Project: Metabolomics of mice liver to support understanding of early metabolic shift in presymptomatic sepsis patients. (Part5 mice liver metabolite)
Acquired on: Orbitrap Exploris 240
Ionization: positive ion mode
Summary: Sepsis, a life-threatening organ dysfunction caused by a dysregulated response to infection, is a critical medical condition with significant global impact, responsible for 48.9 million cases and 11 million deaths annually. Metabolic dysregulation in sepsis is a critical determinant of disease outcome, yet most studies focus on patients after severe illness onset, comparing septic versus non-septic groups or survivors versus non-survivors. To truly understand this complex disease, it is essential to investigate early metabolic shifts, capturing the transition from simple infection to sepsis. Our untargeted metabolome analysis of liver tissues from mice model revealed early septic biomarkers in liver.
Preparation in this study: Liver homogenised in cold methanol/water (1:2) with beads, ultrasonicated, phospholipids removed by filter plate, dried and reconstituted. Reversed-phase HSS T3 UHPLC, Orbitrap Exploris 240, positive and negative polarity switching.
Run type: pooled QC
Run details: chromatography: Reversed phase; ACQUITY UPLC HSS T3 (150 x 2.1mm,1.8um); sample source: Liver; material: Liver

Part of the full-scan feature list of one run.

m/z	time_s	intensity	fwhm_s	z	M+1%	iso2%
303.064	352	1.4e5	2	-	-	-
534.247	352	1.3e5	3	2	51	-
431.214	352	1.3e5	3	-	-	-
401.287	352	2.9e5	3	-	-	-
274.176	352	2.6e5	3	-	-	-
504.647	352	1.7e5	3	-	-	-
115.039	352	1.3e5	3	-	-	-
290.171	353	1.4e6	3	-	-	-
312.153	353	1.0e6	3	-	-	-
255.132	353	6.7e5	3	1	10	-
300.217	353	4.4e5	3	-	-	-
215.139	353	2.7e5	3	-	-	-
201.123	353	1.8e5	3	-	-	-
252.109	353	1.5e5	4	-	-	-
187.144	353	1.4e5	3	-	-	-
502.298	353	1.4e5	3	-	-	-
460.716	353	1.2e5	3	-	-	-
384.772	354	1.4e6	3	2	49	-
256.850	354	5.2e5	3	3	54	-
444.222	354	3.8e5	3	2	36	-
306.145	354	3.4e5	3	-	-	-
589.260	354	2.8e5	3	2	60	-
418.279	354	2.5e5	3	3	73	-
556.345	354	2.3e5	3	-	-	-
281.099	354	5.9e5	3	-	-	-
269.160	354	3.8e5	3	-	-	-
333.192	354	3.5e5	3	-	-	-
331.198	354	3.5e5	5	-	-	-
364.719	354	3.2e5	3	2	38	-
417.246	354	2.4e5	3	-	-	-
482.245	354	1.9e5	5	2	49	-
565.333	354	1.4e5	2	-	-	-
314.716	355	7.6e5	3	2	29	-
253.128	355	7.1e5	3	-	-	-
347.193	355	5.7e5	3	1	17	-
369.175	355	5.0e5	3	-	-	-
270.155	355	1.7e5	3	-	-	-
649.981	355	1.5e5	3	3	102	-
516.212	355	1.5e5	3	-	-	-
308.197	356	8.2e5	3	1	14	-
242.666	356	4.7e5	3	-	-	-
437.251	356	3.5e5	3	-	-	-
350.171	356	2.9e5	3	-	-	-
487.782	356	2.1e5	3	2	60	-
258.170	356	2.0e5	3	-	-	-
276.181	356	1.8e5	3	-	-	-
373.281	356	1.5e5	5	-	-	-
437.200	356	1.5e5	3	-	-	-
462.934	356	1.4e5	3	-	-	-
451.259	356	1.2e5	3	-	-	-
159.102	356	3.3e5	3	-	-	-
499.252	356	2.6e5	3	-	-	-
345.145	356	1.9e5	3	-	-	-
370.214	356	1.9e5	3	-	-	-
497.233	356	1.9e5	3	-	-	-
279.137	356	1.8e5	3	-	-	-
548.634	356	1.6e5	3	3	120	-
360.213	356	1.5e5	3	-	-	-
85.065	356	1.5e5	3	-	-	-
344.211	357	9.0e5	3	2	31	-
313.122	357	5.9e5	4	1	13	-
645.876	357	5.7e5	3	2	77	-
253.152	357	3.1e5	3	-	-	-
386.213	357	2.9e5	3	-	-	-
430.920	357	2.6e5	3	3	59	-
554.330	357	2.6e5	3	-	-	-
393.225	357	2.6e5	3	-	-	-
327.181	357	2.2e5	3	-	-	-
394.744	357	2.1e5	3	-	-	-
389.205	357	2.0e5	3	-	-	-
278.117	357	1.4e5	3	-	-	-
428.287	357	1.3e5	3	-	-	-
288.192	358	1.4e6	3	1	15	-
350.217	358	8.0e5	3	3	63	-
250.093	358	5.9e5	3	-	-	-
199.144	358	4.5e5	3	-	-	-
310.174	358	4.4e5	3	-	-	-
450.209	358	4.0e5	3	2	49	-
405.733	358	3.6e5	3	-	-	-
344.228	358	3.3e5	3	-	-	-
540.179	358	2.4e5	3	-	-	-
351.224	358	1.7e5	3	-	-	-
351.578	358	1.7e5	3	-	-	-
480.785	358	1.4e5	3	-	-	-
526.863	358	1.4e5	5	2	66	-
524.822	358	6.5e5	3	2	52	-
361.198	358	5.3e5	3	-	-	-
572.312	358	2.5e5	3	3	75	-
831.421	358	2.1e5	3	1	42	-
425.251	358	1.8e5	3	-	-	-
444.293	358	1.5e5	3	-	-	-
701.438	359	1.4e6	3	2	79	-
501.303	359	5.1e5	5	-	-	-
523.285	359	3.1e5	2	1	27	-
542.042	359	3.1e5	3	-	-	-
283.126	359	2.8e5	3	-	-	-
722.053	359	2.6e5	3	3	106	-
708.372	359	2.4e5	3	3	121	-
541.792	359	2.4e5	3	2	89	-
790.879	359	1.8e5	3	2	86	-
165.112	359	1.8e5	3	-	-	-
473.572	359	1.6e5	3	3	74	-
183.149	359	1.4e5	3	-	-	-
197.128	359	1.2e5	3	-	-	-
603.829	360	9.9e5	3	2	66	-
254.094	360	9.9e5	3	-	-	-
462.238	360	6.2e5	3	-	-	-
362.538	360	5.9e5	3	3	54	-
343.531	360	5.2e5	3	3	47	-
658.341	360	3.6e5	3	3	85	-
255.132	360	3.5e5	3	-	-	-
381.225	360	3.1e5	3	-	-	-
256.091	360	2.8e5	3	-	-	-
689.364	360	2.6e5	3	3	92	-
241.095	360	2.2e5	2	-	-	-
352.187	360	2.2e5	2	-	-	-
416.756	360	2.0e5	3	-	-	-
576.020	360	1.9e5	3	-	-	-
643.360	360	1.8e5	3	-	-	-
441.225	360	1.8e5	4	3	83	-
215.139	360	1.6e5	3	-	-	-
504.331	360	1.4e5	3	-	-	-
332.218	360	1.3e5	5	-	-	-
485.246	360	1.2e5	4	-	-	-
256.175	360	8.7e5	3	-	-	-
251.106	360	5.9e5	3	-	-	-
133.086	360	5.8e5	3	-	-	-
409.172	360	5.7e5	3	-	-	-
364.755	360	3.6e5	2	-	-	-
269.096	360	2.3e5	3	-	-	-
359.229	360	2.0e5	3	-	-	-
685.866	360	1.9e5	3	-	-	-
565.769	360	1.7e5	3	-	-	-
177.112	360	1.6e5	4	-	-	-
475.265	361	1.2e6	3	2	51	-
267.134	361	7.3e5	3	-	-	-
359.543	361	5.6e5	3	3	49	-
490.282	361	4.5e5	3	-	-	-
508.237	361	4.3e5	3	-	-	-
229.118	361	3.2e5	3	-	-	-
219.134	361	3.1e5	3	-	-	-
317.179	361	2.6e5	4	3	75	-
269.111	361	2.6e5	3	-	-	-
685.615	361	2.3e5	3	-	-	-
201.123	361	2.0e5	3	-	-	-
401.287	361	1.6e5	4	-	-	-
549.801	361	1.4e5	3	-	-	-
302.207	362	1.1e6	3	1	14	-
434.249	362	1.0e6	3	2	45	-
373.245	362	6.1e5	3	1	18	-
450.218	362	5.2e5	3	2	46	-
213.160	362	3.2e5	4	-	-	-
221.096	362	2.9e5	3	-	-	-
553.801	362	2.8e5	3	2	67	-
648.689	362	2.8e5	2	3	103	-
449.714	362	2.4e5	2	-	-	-
351.243	362	2.3e5	3	-	-	-
526.361	362	2.3e5	8	-	-	-
324.189	362	2.3e5	3	-	-	-
293.117	362	1.7e5	3	-	-	-
334.140	362	1.6e5	3	-	-	-
581.320	362	1.4e5	3	-	-	-
296.158	362	6.2e5	3	-	-	-
470.633	362	4.3e5	3	3	82	-
705.446	362	4.1e5	3	2	70	-
397.232	362	3.5e5	3	-	-	-
104.053	362	2.8e5	3	-	-	-
461.759	362	1.5e5	4	-	-	-
581.844	363	1.4e6	3	2	61	-
472.633	363	8.6e5	3	3	81	-
491.640	363	6.4e5	3	3	100	-
257.093	363	3.8e5	3	-	-	-
292.133	363	3.5e5	2	-	-	-
368.703	363	3.4e5	2	-	-	-
313.186	363	3.2e5	4	-	-	-
736.956	363	2.8e5	3	2	72	-
771.404	363	2.4e5	3	-	-	-
559.346	363	1.7e5	3	-	-	-
708.445	363	1.7e5	3	-	-	-
453.258	364	5.7e5	3	2	47	-
502.786	364	5.4e5	3	2	59	-
621.027	364	3.4e5	3	3	115	-
456.767	364	3.1e5	3	2	54	-
466.273	364	2.4e5	3	-	-	-
771.154	364	2.4e5	3	2	53	-
260.160	364	2.4e5	5	-	-	-
616.356	364	1.9e5	3	3	167	-
538.214	364	1.6e5	3	-	-	-
736.400	364	1.3e5	3	-	-	-
643.340	364	1.3e5	3	-	-	-
330.213	364	1.2e5	5	-	-	-
606.877	364	1.3e6	3	2	65	-
478.625	364	4.8e5	3	3	72	-
404.920	364	4.8e5	3	3	73	-
687.712	364	2.9e5	3	3	91	-
572.313	364	2.3e5	3	3	102	-
466.022	364	2.3e5	3	2	67	-
372.190	364	2.3e5	3	-	-	-
717.435	364	2.2e5	3	-	-	-
525.651	364	2.2e5	3	-	-	-
356.211	364	1.9e5	3	-	-	-
516.286	364	1.6e5	3	-	-	-
423.001	365	1.4e6	3	2	51	-
302.111	365	4.9e5	3	-	-	-
374.182	365	4.3e5	3	1	24	-
511.250	365	4.3e5	3	2	43	-
435.271	365	4.1e5	3	-	-	-
844.995	365	3.4e5	3	2	86	-
673.383	365	3.3e5	3	2	66	-
486.612	365	3.2e5	3	-	-	-
263.103	365	3.1e5	3	-	-	-
643.372	365	2.9e5	3	2	65	-
407.265	365	2.8e5	3	1	18	-
429.252	365	2.5e5	3	-	-	-
605.693	365	2.0e5	3	-	-	-
336.159	365	2.0e5	3	-	-	-
515.282	365	1.8e5	3	-	-	-
361.208	365	1.8e5	3	-	-	-
382.197	365	1.4e5	3	-	-	-
300.199	366	1.1e6	4	2	36	-
406.901	366	8.6e5	3	3	70	-
449.258	366	5.4e5	3	3	74	-
354.889	366	4.2e5	3	-	-	-
614.342	366	3.3e5	3	3	88	-
320.164	366	2.8e5	3	-	-	-
328.160	366	2.4e5	3	-	-	-
386.719	366	1.9e5	3	-	-	-
354.729	366	1.6e5	3	-	-	-
580.661	366	1.5e5	3	3	90	-
531.830	366	1.4e5	3	-	-	-
304.187	366	1.2e5	5	-	-	-
294.145	367	1.4e6	3	1	15	-
599.390	367	7.8e5	3	1	38	-
587.345	367	4.8e5	3	3	89	-
573.835	367	4.7e5	3	-	-	-
274.212	367	4.0e5	3	-	-	-
710.397	367	3.5e5	3	2	74	-
332.218	367	2.8e5	5	-	-	-
544.280	367	2.7e5	5	2	54	-
117.091	367	2.0e5	7	-	-	-
595.992	367	1.8e5	3	3	121	-
441.011	367	1.8e5	3	-	-	-
646.336	367	1.6e5	5	-	-	-
676.357	367	9.5e5	3	2	53	-
383.222	367	8.4e5	3	3	60	-
601.330	367	8.1e5	3	2	69	-
359.265	367	6.6e5	3	-	-	-
427.257	367	5.8e5	3	-	-	-
326.168	367	5.1e5	3	-	-	-
497.277	367	5.1e5	3	2	46	-
222.149	367	3.4e5	3	-	-	-
135.102	367	2.7e5	8	-	-	-
115.075	367	1.6e5	14	-	-	-
177.112	367	1.6e5	4	-	-	-
398.245	367	1.6e5	3	-	-	-
396.213	368	1.2e6	3	-	-	-
223.108	368	7.2e5	3	-	-	-
225.121	368	7.1e5	5	1	10	-
502.289	368	5.3e5	3	-	-	-
670.019	368	4.6e5	3	-	-	-
466.266	368	4.2e5	3	-	-	-
393.221	368	4.0e5	3	-	-	-
313.186	368	3.7e5	3	-	-	-
458.309	368	3.4e5	3	-	-	-
113.096	368	3.1e5	5	-	-	-
237.106	368	2.8e5	5	-	-	-
322.176	368	2.7e5	3	-	-	-
158.118	368	2.3e5	5	-	-	-
348.176	368	1.6e5	5	-	-	-
95.085	368	1.5e5	5	-	-	-
175.090	368	1.4e5	4	-	-	-
474.292	369	1.4e6	3	1	23	-
401.251	369	8.6e5	3	-	-	-
203.139	369	8.5e5	3	-	-	-
276.134	369	5.1e5	4	-	-	-
536.265	369	4.6e5	3	-	-	-
395.732	369	4.3e5	3	2	45	-
164.074	369	3.8e5	3	-	-	-
484.733	369	3.6e5	3	2	46	-
640.839	369	3.4e5	3	-	-	-
414.236	369	3.3e5	3	-	-	-
516.760	369	2.6e5	3	-	-	-
448.764	369	2.3e5	3	-	-	-
703.039	369	1.9e5	3	-	-	-
552.912	369	9.8e5	3	-	-	-
677.390	369	8.8e5	3	3	121	-
545.818	369	8.4e5	3	2	54	-
508.544	369	5.6e5	3	-	-	-
283.129	369	5.2e5	3	-	-	-
352.187	369	5.1e5	3	-	-	-
227.079	369	5.1e5	3	-	-	-
302.207	369	5.1e5	5	-	-	-
314.181	369	5.0e5	3	-	-	-
508.295	369	4.2e5	3	2	70	-
628.360	369	4.1e5	3	-	-	-
297.154	369	4.1e5	3	-	-	-
146.060	369	3.9e5	3	-	-	-
417.235	369	3.5e5	3	-	-	-
262.119	369	3.3e5	3	-	-	-
598.017	369	3.2e5	3	3	105	-
374.169	369	2.4e5	3	-	-	-
704.116	369	2.4e5	3	-	-	-
132.102	369	2.3e5	4	-	-	-
696.383	369	2.2e5	3	-	-	-
449.015	369	2.2e5	3	-	-	-
185.165	369	1.8e5	4	-	-	-
282.170	369	1.5e5	3	-	-	-
331.198	369	1.4e5	3	-	-	-
245.091	369	1.3e5	3	-	-	-
392.904	370	1.1e6	3	3	76	-
552.711	370	1.1e6	3	-	-	-
253.152	370	8.6e5	3	-	-	-
552.510	370	6.8e5	3	-	-	-
199.058	370	5.7e5	6	-	-	-
387.296	370	5.3e5	3	-	-	-
553.112	370	5.3e5	3	-	-	-
588.852	370	5.2e5	3	2	66	-
400.880	370	3.8e5	3	-	-	-
644.336	370	3.8e5	3	-	-	-
920.179	370	3.8e5	3	3	184	-
570.316	370	3.3e5	3	2	37	-
130.086	370	2.9e5	4	-	-	-
72.081	370	2.6e5	4	-	-	-
515.748	370	2.5e5	3	-	-	-
760.082	370	2.4e5	3	-	-	-
336.232	370	2.3e5	3	-	-	-
400.201	370	2.2e5	3	-	-	-
696.133	370	2.0e5	3	-	-	-
704.368	370	1.8e5	3	-	-	-
251.137	370	1.5e5	4	-	-	-
528.279	370	1.5e5	3	-	-	-
600.662	370	1.3e5	3	-	-	-
845.431	370	1.3e5	3	-	-	-
445.636	370	1.3e5	5	-	-	-
695.882	370	1.3e5	3	-	-	-
419.245	370	1.2e5	3	-	-	-
708.076	371	1.4e6	3	3	128	-
531.560	371	9.0e5	3	-	-	-
465.798	371	8.9e5	3	2	62	-
368.229	371	8.6e5	3	1	19	-
415.748	371	7.3e5	3	2	51	-
302.219	371	7.0e5	3	-	-	-
531.309	371	6.4e5	3	2	90	-
324.156	371	4.7e5	2	-	-	-
312.153	371	4.5e5	3	-	-	-
328.732	371	4.1e5	3	-	-	-
290.171	371	3.9e5	3	-	-	-
712.646	371	3.5e5	2	-	-	-
645.365	371	3.4e5	3	-	-	-
592.017	371	3.0e5	3	3	115	-
554.797	371	2.9e5	3	-	-	-
487.324	371	2.8e5	3	-	-	-
642.026	371	2.7e5	3	-	-	-
563.623	371	2.4e5	3	-	-	-
370.200	371	2.3e5	3	-	-	-
201.123	371	1.9e5	2	-	-	-
134.081	371	1.3e5	3	-	-	-
117.055	371	1.3e6	4	-	-	-
192.069	371	7.3e5	3	-	-	-
144.066	371	6.4e5	3	-	-	-
434.256	371	4.0e5	3	-	-	-
209.138	371	3.6e5	3	-	-	-
345.213	371	3.0e5	2	-	-	-
253.118	371	2.3e5	2	-	-	-
150.058	371	2.1e5	3	-	-	-
445.246	371	1.7e5	3	-	-	-
594.846	372	1.1e6	3	2	61	-
166.086	372	1.0e6	3	-	-	-
259.105	372	6.7e5	3	-	-	-
410.719	372	5.6e5	2	2	48	-
274.176	372	5.6e5	3	-	-	-
296.158	372	4.5e5	3	-	-	-
185.128	372	3.4e5	3	-	-	-
454.264	372	2.3e5	3	-	-	-
635.691	372	2.3e5	3	3	105	-
551.796	372	2.2e5	3	-	-	-
605.838	372	2.2e5	3	2	71	-
763.448	372	1.9e5	3	-	-	-
282.143	372	1.6e5	6	-	-	-
120.081	372	1.4e5	3	-	-	-
567.313	372	1.4e5	3	-	-	-
579.799	372	1.3e5	3	-	-	-
289.116	373	5.6e5	5	1	12	-
569.312	373	4.0e5	3	2	51	-
473.760	373	3.7e5	3	2	44	-
113.060	373	3.3e5	163	-	-	-
168.099	373	2.4e5	3	-	-	-
779.135	373	2.3e5	3	-	-	-
797.450	373	1.9e5	2	-	-	-
171.114	373	1.8e5	3	-	-	-
584.603	373	1.5e5	3	-	-	-
373.244	373	1.4e5	4	-	-	-
779.473	373	1.3e5	3	-	-	-
371.716	373	1.2e6	3	2	46	-
599.390	373	9.8e5	3	1	30	-
616.855	373	8.7e5	3	2	50	-
472.324	373	5.5e5	3	-	-	-
265.122	373	5.3e5	3	-	-	-
593.345	373	3.5e5	3	3	104	-
478.264	373	3.2e5	3	-	-	-
